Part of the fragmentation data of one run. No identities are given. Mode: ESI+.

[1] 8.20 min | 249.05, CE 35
Peak;m/z;rel_int
1;100.98;7
2;114.99;32
3;117.11;12
4;154.08;2
5;173.03;100
6;174.30;3
7;175.02;8
8;207.92;4
9;231.06;7

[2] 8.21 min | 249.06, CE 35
Peak;m/z;rel_int
1;101.07;5
2;114.98;32
3;117.07;10
4;133.13;1
5;154.08;2
6;173.03;100
7;174.13;3
8;175.04;5
9;190.81;2
10;207.97;3
11;231.02;6
12;232.15;2

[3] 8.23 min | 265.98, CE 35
Peak;m/z;rel_int
1;213.14;1
2;214.16;2
3;225.07;2
4;246.98;1
5;249.07;100

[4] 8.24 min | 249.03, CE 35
Peak;m/z;rel_int
1;97.16;1
2;100.97;5
3;115.03;33
4;117.06;12
5;133.02;2
6;154.09;4
7;159.10;1
8;162.93;1
9;173.01;100
10;174.03;2
11;175.05;6
12;190.96;1
13;208.04;4
14;230.90;7
15;232.06;1

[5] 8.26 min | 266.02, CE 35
Peak;m/z;rel_int
1;225.09;1
2;247.07;2
3;249.12;100

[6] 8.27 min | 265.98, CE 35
Peak;m/z;rel_int
1;218.85;1
2;224.97;2
3;247.02;2
4;248.58;13
5;249.19;100

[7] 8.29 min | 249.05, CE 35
Peak;m/z;rel_int
1;101.06;6
2;114.97;37
3;116.23;1
4;117.06;14
5;154.11;3
6;173.03;100
7;174.19;4
8;175.15;7
9;207.98;4
10;230.53;2
11;231.22;5
12;232.13;1

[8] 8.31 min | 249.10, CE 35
Peak;m/z;rel_int
1;100.99;6
2;115.03;31
3;117.13;12
4;133.22;2
5;154.11;4
6;173.02;100
7;174.12;3
8;175.12;6
9;190.63;1
10;192.93;1
11;208.06;2
12;230.92;5

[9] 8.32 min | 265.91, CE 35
Peak;m/z;rel_int
1;218.92;1
2;225.09;1
3;246.98;2
4;249.00;100

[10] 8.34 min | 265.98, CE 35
Peak;m/z;rel_int
1;218.98;1
2;244.71;1
3;247.07;2
4;249.07;100

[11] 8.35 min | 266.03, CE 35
Peak;m/z;rel_int
1;225.02;1
2;247.04;2
3;249.03;100

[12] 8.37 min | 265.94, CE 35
Peak;m/z;rel_int
1;218.89;1
2;237.85;1
3;247.02;2
4;249.02;100

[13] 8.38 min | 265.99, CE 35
Peak;m/z;rel_int
1;218.91;1
2;223.95;1
3;246.97;2
4;249.03;100

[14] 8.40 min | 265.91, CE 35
Peak;m/z;rel_int
1;219.00;1
2;244.79;1
3;247.02;3
4;249.05;100

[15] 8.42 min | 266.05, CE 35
Peak;m/z;rel_int
1;219.05;1
2;247.13;3
3;249.04;100

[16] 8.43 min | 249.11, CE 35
Peak;m/z;rel_int
1;100.95;6
2;115.04;32
3;116.12;1
4;117.09;12
5;135.08;1
6;153.97;4
7;173.03;100
8;174.06;4
9;175.08;6
10;207.96;2
11;230.98;7
12;232.11;1
13;241.09;1

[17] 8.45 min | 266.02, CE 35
Peak;m/z;rel_int
1;246.96;3
2;249.01;100

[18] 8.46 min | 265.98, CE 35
Peak;m/z;rel_int
1;218.95;1
2;223.79;1
3;224.92;1
4;247.17;1
5;249.15;100

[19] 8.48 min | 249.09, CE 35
Peak;m/z;rel_int
1;101.04;6
2;114.97;31
3;116.26;1
4;117.11;11
5;133.04;2
6;154.06;4
7;172.96;100
8;174.05;3
9;175.08;7
10;183.04;1
11;203.22;1
12;204.76;1
13;208.03;2
14;231.14;5
15;232.11;1

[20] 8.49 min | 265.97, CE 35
Peak;m/z;rel_int
1;213.15;1
2;219.07;1
3;247.14;2
4;249.08;100

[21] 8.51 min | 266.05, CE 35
Peak;m/z;rel_int
1;247.14;2
2;249.05;100

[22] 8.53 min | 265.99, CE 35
Peak;m/z;rel_int
1;246.95;2
2;249.04;100

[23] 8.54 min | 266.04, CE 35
Peak;m/z;rel_int
1;225.06;1
2;247.14;2
3;249.03;100

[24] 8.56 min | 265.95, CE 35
Peak;m/z;rel_int
1;219.00;1
2;225.05;2
3;246.97;2
4;249.13;100

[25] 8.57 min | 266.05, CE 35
Peak;m/z;rel_int
1;247.13;2
2;249.03;100

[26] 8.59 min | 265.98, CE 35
Peak;m/z;rel_int
1;225.01;1
2;247.08;1
3;249.05;100
4;249.72;1

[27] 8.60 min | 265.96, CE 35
Peak;m/z;rel_int
1;224.94;1
2;247.13;1
3;249.12;100

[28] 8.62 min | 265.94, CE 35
Peak;m/z;rel_int
1;225.05;1
2;247.00;1
3;249.16;100

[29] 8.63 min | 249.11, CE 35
Peak;m/z;rel_int
1;101.00;4
2;114.98;31
3;117.11;13
4;132.99;1
5;154.10;1
6;173.00;100
7;174.25;6
8;175.11;5
9;190.93;1
10;204.84;1
11;207.99;2
12;230.43;2
13;231.06;4

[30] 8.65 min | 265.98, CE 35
Peak;m/z;rel_int
1;238.08;1
2;247.12;2
3;249.15;100

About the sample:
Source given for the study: Lotus japonicus
Instrument: LTQ-FT (Thermo Fisher Scientific)
This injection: organism: Lotus japonicus; ecotype: MG-20; tissue: leaf
Dataset: Metabolic profiling of flavonoids in Lotus japonicus
